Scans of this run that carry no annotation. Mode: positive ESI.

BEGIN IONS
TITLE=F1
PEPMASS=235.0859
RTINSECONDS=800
140.047 44
148.908 76
152.063 57
165.051 64
180.078 56
203.059 47
205.074 645
206.083 999
207.088 365
235.084 357
END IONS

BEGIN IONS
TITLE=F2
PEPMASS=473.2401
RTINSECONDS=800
70.067 406
86.097 91
98.061 38
126.058 43
166.086 36
183.149 366
195.109 33
211.144 346
263.138 847
360.192 999
END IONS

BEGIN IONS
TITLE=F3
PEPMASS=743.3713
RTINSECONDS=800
137.077 40
226.117 51
244.124 272
244.139 120
245.131 107
271.101 56
353.171 48
353.202 160
613.221 85
743.377 999
END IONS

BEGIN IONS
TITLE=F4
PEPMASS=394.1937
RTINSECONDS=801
95.048 169
120.083 999
152.063 161
166.082 755
173.123 171
207.112 187
209.118 282
253.117 656
376.219 253
394.188 429
END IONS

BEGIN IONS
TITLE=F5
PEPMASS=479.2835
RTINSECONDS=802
70.072 75
74.065 270
86.095 263
173.126 999
201.109 127
201.122 742
298.074 52
314.210 318
479.288 785
END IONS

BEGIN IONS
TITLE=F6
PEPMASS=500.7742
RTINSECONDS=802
70.066 348
84.049 158
86.099 280
213.125 335
226.113 129
226.127 194
257.118 368
294.182 369
337.138 105
354.182 999
END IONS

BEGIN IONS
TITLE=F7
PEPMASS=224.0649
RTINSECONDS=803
96.945 146
141.929 88
161.957 94
163.970 142
165.976 72
179.997 174
190.016 77
190.998 115
191.997 999
208.028 917
END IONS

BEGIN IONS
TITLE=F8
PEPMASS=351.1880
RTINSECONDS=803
70.066 138
96.093 65
139.031 58
139.044 97
195.105 92
202.086 70
238.104 794
238.115 114
333.190 210
351.186 999
END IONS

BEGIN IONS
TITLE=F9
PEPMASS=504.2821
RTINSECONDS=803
86.100 143
120.081 448
165.107 283
209.095 170
242.149 206
248.131 174
259.098 367
276.132 999
372.188 113
389.214 319
END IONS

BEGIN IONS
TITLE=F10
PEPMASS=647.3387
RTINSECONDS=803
241.097 25
245.117 62
404.205 64
417.169 81
482.190 35
514.257 36
532.260 165
611.345 79
629.321 599
647.331 999
END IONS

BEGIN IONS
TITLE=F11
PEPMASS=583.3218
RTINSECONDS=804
70.067 122
86.099 68
120.076 61
183.151 66
211.145 142
226.121 147
358.200 185
358.224 53
373.178 108
583.326 999
END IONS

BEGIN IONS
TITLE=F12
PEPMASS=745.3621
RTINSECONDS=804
245.111 999
246.116 319
373.186 212
501.262 281
520.240 170
520.278 266
727.274 190
727.316 159
728.350 137
745.357 735
END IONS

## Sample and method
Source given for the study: vinegar
MS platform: Agilent 5977B,  TripleTOF5600
This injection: material: commercial vinegar
Data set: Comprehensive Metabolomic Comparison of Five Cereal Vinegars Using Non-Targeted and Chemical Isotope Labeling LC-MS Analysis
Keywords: GC-MS, LC-MS
Repository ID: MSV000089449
